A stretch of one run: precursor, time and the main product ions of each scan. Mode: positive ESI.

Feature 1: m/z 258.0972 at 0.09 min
241.0673: 620
240.2050: 1000
239.1214: 312
216.9791: 174
216.1338: 237
213.9476: 98
213.0383: 150
200.2024: 259
186.0750: 499
111.1375: 148

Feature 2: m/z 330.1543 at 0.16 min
313.2398: 195
311.3324: 575
303.1034: 124
286.2184: 119
256.2854: 106
254.0490: 120
248.1811: 313
244.8345: 143
186.9310: 122
186.0992: 1000

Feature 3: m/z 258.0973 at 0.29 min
241.1002: 1000
240.1989: 811
239.1888: 290
216.2325: 192
213.0258: 244
201.1404: 192
197.1584: 344
186.0506: 557
156.9857: 253
119.0572: 193

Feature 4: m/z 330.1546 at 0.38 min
313.1332: 826
312.2413: 638
311.2133: 549
271.9366: 244
269.7230: 317
267.2042: 281
258.1180: 363
248.1450: 425
245.0451: 222
186.1663: 1000

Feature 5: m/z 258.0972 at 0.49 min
241.1991: 1000
240.2524: 785
239.2209: 297
230.2327: 288
212.2044: 397
198.0302: 246
186.0973: 392
161.1374: 396
130.0545: 313
129.1566: 270

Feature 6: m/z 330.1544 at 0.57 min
330.1562: 1000
313.1732: 53
312.2866: 70
287.3158: 47
255.1775: 28
248.0581: 82
245.0006: 67
230.1206: 31
213.2470: 30
186.2226: 127

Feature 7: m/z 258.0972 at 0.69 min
241.2466: 880
240.1182: 1000
239.2933: 536
226.2534: 237
217.0370: 177
216.1600: 104
204.1273: 108
190.0815: 126
186.1321: 217
118.8559: 165

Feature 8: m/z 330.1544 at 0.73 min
313.1747: 1000
312.2648: 516
311.3727: 343
288.0002: 433
267.1836: 349
258.1749: 352
256.1359: 378
254.0601: 288
247.9764: 499
210.1024: 362

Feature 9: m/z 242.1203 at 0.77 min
225.2345: 323
224.1824: 1000
223.0355: 461
219.0656: 88
214.0907: 87
206.0714: 107
200.9907: 525
196.2093: 434
182.1895: 604
157.0340: 140

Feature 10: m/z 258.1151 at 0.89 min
241.2250: 629
240.1687: 1000
215.9914: 372
200.0885: 216
197.9611: 209
185.9653: 279
168.0795: 212
157.1474: 242
143.1495: 375
142.1194: 276

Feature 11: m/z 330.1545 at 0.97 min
313.0904: 926
312.1300: 982
311.3804: 757
288.9637: 266
287.9312: 259
272.2219: 334
270.1594: 629
248.0526: 410
244.9438: 376
186.1031: 1000

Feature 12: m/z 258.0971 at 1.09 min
241.2281: 1000
240.0824: 151
225.2220: 162
216.7951: 190
212.1954: 119
200.9924: 104
198.0348: 153
183.1456: 233
112.9602: 117
86.1032: 177

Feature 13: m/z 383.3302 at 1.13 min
366.3137: 117
365.3053: 1000
341.2041: 73
322.9037: 189
299.2074: 88
271.2395: 79
247.2562: 288
243.2510: 81
239.1730: 70
225.0783: 82

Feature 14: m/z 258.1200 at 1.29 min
241.1069: 575
240.1731: 1000
239.1118: 381
230.1801: 339
216.7693: 402
216.0602: 218
215.2194: 234
198.8379: 202
198.0823: 307
124.0685: 233

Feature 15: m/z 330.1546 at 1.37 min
269.9379: 216
258.0990: 351
257.0121: 250
248.1255: 552
245.0554: 183
211.0166: 189
186.1288: 1000
183.1621: 165
165.0405: 237
121.0911: 207

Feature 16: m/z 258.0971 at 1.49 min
241.1123: 1000
237.0292: 218
216.9667: 363
216.1168: 357
215.0913: 332
199.9883: 588
198.2066: 477
197.1574: 389
186.1237: 337
173.0154: 286

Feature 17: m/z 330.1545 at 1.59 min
313.1544: 463
312.2768: 684
288.7120: 243
273.0640: 163
270.1330: 307
268.1569: 215
253.1900: 162
248.0523: 509
211.1165: 185
186.0876: 1000

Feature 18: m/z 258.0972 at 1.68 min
241.1225: 881
239.9520: 1000
223.0974: 185
216.0825: 180
212.2174: 153
200.2167: 122
186.1176: 499
155.9417: 170
147.9748: 219
122.9393: 141

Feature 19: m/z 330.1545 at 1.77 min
313.1658: 304
311.2267: 609
288.8768: 476
273.0769: 306
272.1810: 628
270.1310: 399
254.1174: 438
252.0711: 323
248.0749: 934
186.1126: 1000

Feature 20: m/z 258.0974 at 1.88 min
241.1203: 1000
240.2712: 715
229.2544: 250
220.1834: 117
215.2680: 180
214.2298: 298
198.0435: 267
190.0343: 177
180.1784: 184
147.1775: 167

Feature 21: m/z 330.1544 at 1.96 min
313.1811: 621
312.3411: 676
311.3213: 279
288.9363: 265
272.3052: 294
270.0911: 247
248.0958: 263
245.1176: 348
186.0440: 1000
145.0298: 197

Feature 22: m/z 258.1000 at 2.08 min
241.1347: 639
240.1111: 578
234.8226: 148
216.9325: 1000
214.9992: 245
212.9338: 214
197.9175: 259
196.9165: 351
190.1123: 138
108.0279: 147

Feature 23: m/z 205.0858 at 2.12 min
190.0796: 56
187.1064: 187
182.0815: 39
164.0065: 129
163.1467: 215
149.0468: 1000
147.0003: 234
145.1254: 139
104.0606: 49

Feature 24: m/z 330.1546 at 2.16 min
313.1597: 896
312.2696: 1000
288.0456: 367
272.2458: 411
269.9816: 521
269.3047: 401
259.0357: 497
258.2754: 496
186.0706: 931
145.0130: 360

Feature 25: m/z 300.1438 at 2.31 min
300.1458: 1000
283.1411: 539
282.2196: 113
272.3141: 26
265.2611: 29
256.1943: 20
255.2016: 20
254.1861: 96
241.1156: 27
240.1275: 20

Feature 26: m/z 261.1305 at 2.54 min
261.1283: 1000
244.0531: 56
243.2072: 373
229.1089: 90
219.2565: 76
218.1748: 74
215.1505: 188
201.1713: 193
178.9193: 165
172.0240: 40

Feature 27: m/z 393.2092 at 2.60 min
384.3856: 1000
375.2402: 169
361.1518: 113
349.0804: 56
347.1829: 50
337.0891: 113
310.9026: 151
254.0610: 61
228.9573: 142
155.0170: 148

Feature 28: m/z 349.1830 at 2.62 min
332.1796: 156
331.2551: 658
317.1412: 657
315.8369: 164
303.1198: 348
291.1826: 188
290.1359: 94
267.1131: 1000
227.1078: 316
184.9981: 299

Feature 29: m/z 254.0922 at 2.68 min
237.0790: 174
236.1366: 1000
235.2360: 202
222.1802: 965
207.2463: 152
196.1444: 149
195.1749: 281
194.1212: 157
172.0994: 284
171.0630: 163

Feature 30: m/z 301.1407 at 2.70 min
301.1436: 1000
272.1479: 5
255.1127: 33
245.0780: 16
128.9529: 7

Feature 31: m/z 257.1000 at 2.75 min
240.1173: 256
239.1232: 216
238.2055: 36
229.1774: 57
225.2153: 91
211.2260: 124
197.1627: 31
159.0557: 1000
131.1015: 44
117.0555: 91

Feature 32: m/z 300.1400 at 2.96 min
283.1032: 1000
282.3470: 65
281.2630: 22
277.2567: 26
268.0540: 18
259.1671: 162
256.2525: 11
255.2438: 46
241.2991: 25
203.2009: 83

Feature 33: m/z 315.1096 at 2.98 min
298.1409: 26
297.0954: 418
287.2012: 72
283.0708: 625
274.1479: 58
269.1798: 19
257.3126: 27
256.2222: 167
255.1343: 1000
85.0612: 165

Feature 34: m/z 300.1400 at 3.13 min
283.0282: 1000
268.1179: 19
258.9758: 12
241.1135: 40
240.1672: 13
99.0385: 31

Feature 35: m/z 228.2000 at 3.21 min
211.1407: 1000
210.2021: 183
193.1483: 942
175.1630: 409
151.1254: 41
133.1367: 16
129.1560: 16
115.0929: 23
109.0684: 26
97.0794: 41

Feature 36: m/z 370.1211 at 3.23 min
338.1096: 314
322.1580: 870
312.3359: 623
311.3130: 1000
259.2918: 356
243.1704: 679
233.2050: 455
189.1855: 344
147.1518: 318
135.0952: 305

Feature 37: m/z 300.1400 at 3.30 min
283.0660: 1000
282.2339: 86
270.0386: 15
258.8866: 25
254.9745: 30
242.2829: 13
199.0394: 16
192.0492: 13
170.0773: 14
169.1797: 74

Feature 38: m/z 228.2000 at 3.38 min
211.7666: 19
211.1423: 1000
210.1931: 168
193.1252: 897
175.1460: 369
155.1812: 18
151.1384: 31
129.0634: 21
109.0936: 25
97.1179: 44

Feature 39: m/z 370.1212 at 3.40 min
351.6800: 539
322.1750: 603
259.1750: 697
257.2130: 500
243.2165: 1000
233.2432: 508
203.2364: 572
161.1039: 533
147.0061: 574
135.0364: 556

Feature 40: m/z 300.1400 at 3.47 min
283.8457: 67
283.1087: 1000
282.0727: 201
270.9807: 53
264.2200: 41
258.1937: 36
255.2313: 58
241.7884: 31
183.1061: 34
146.1482: 42

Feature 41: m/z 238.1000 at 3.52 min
221.1785: 311
220.2644: 860
219.1851: 1000
196.9730: 422
182.0875: 500
178.0135: 730
167.1234: 257
151.1058: 238
149.1121: 248
104.0367: 657

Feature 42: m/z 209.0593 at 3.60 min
192.1348: 10
191.0447: 817
173.2110: 16
167.0392: 450
149.0058: 1000
139.1658: 16

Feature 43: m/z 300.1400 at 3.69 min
283.0937: 1000
282.0858: 183
272.2683: 82
259.1204: 99
255.2372: 97
244.2292: 73
242.1506: 79
240.0141: 63
226.7534: 80
225.2007: 93

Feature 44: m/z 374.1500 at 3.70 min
374.1554: 1000
178.0882: 6
177.0854: 103
176.0818: 529
148.0869: 6
148.0506: 29

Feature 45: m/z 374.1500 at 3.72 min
374.1464: 1000
337.9891: 13
177.1056: 51
176.0887: 235
148.0775: 18

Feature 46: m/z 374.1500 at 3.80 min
374.1553: 1000
178.0881: 6
177.0854: 102
176.0817: 515
148.0504: 25

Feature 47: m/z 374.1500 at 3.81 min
357.3381: 89
356.2101: 76
355.2932: 63
344.0757: 66
315.1649: 39
314.1831: 44
177.1237: 325
176.1055: 1000
149.1552: 61
148.1407: 131

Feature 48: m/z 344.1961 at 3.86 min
320.0251: 79
312.1013: 1000
285.2077: 466
284.1930: 489
283.1888: 103
262.9804: 168
185.1641: 83
147.0834: 75
128.9534: 104
104.9919: 259

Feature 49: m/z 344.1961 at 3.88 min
327.2310: 742
326.3060: 216
312.2803: 109
308.1810: 132
286.1159: 140
285.1982: 1000
283.2777: 279
276.0490: 125
263.0389: 249
85.1167: 177

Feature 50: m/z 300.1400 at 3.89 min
283.8477: 23
283.1456: 1000
282.1667: 103
271.9540: 47
268.2012: 18
264.2515: 24
258.2173: 17
245.2593: 19
225.2272: 36
223.2652: 19

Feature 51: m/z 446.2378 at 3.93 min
437.2818: 11
429.9964: 53
429.0611: 1000
427.3940: 37
387.9457: 10
357.1032: 55
299.1251: 78
241.0546: 278
113.0130: 999

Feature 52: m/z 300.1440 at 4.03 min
283.1799: 1000
282.2743: 169
281.2977: 41
272.1815: 40
265.1359: 29
259.0772: 30
241.0555: 24
230.2309: 30
178.1839: 31
168.1264: 38

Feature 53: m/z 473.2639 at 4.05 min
464.6553: 125
456.3755: 260
455.2129: 1000
437.2951: 226
428.9300: 262
417.2282: 148
415.0166: 400
412.9738: 371
357.1188: 406
321.0200: 135

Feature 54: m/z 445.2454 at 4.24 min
445.2437: 1000
427.3188: 443
409.3105: 199
387.1352: 122
385.1748: 205
359.0271: 107
341.0166: 270
300.1438: 341
204.9401: 155
145.1035: 157

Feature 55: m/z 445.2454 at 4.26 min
436.7715: 114
429.1072: 1000
428.2693: 145
427.2767: 710
409.3405: 199
403.0265: 64
401.3575: 75
389.2726: 66
387.1035: 201
385.0339: 250

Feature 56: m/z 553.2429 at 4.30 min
501.2875: 76
495.1904: 1000
493.0613: 104
439.1277: 424
371.1626: 209
369.1815: 233
341.9433: 67
313.1201: 70
195.0403: 75
133.0856: 77

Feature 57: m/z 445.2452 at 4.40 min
445.2442: 1000
427.3156: 237
387.1437: 240
341.0163: 399
311.1261: 322
256.2684: 155
240.9041: 314
165.0574: 185
158.1067: 157
112.0665: 150

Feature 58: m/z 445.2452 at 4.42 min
436.7599: 103
429.0620: 1000
428.2604: 136
427.3384: 757
409.3226: 307
387.1023: 203
385.0282: 195
333.1516: 92
315.1423: 105
241.0162: 88

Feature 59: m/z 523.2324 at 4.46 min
506.3700: 104
505.3882: 368
504.5555: 769
487.2566: 114
479.2582: 144
465.0956: 1000
463.1523: 421
385.3904: 117
371.0868: 109
355.0809: 110

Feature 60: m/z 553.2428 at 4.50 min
495.1896: 1000
439.1274: 401
422.1798: 46
369.1816: 227
305.0905: 52
273.0909: 60
163.9377: 44
130.1532: 55
107.0882: 58
95.9403: 48

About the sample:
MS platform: LTQ Velos ETD
Preparation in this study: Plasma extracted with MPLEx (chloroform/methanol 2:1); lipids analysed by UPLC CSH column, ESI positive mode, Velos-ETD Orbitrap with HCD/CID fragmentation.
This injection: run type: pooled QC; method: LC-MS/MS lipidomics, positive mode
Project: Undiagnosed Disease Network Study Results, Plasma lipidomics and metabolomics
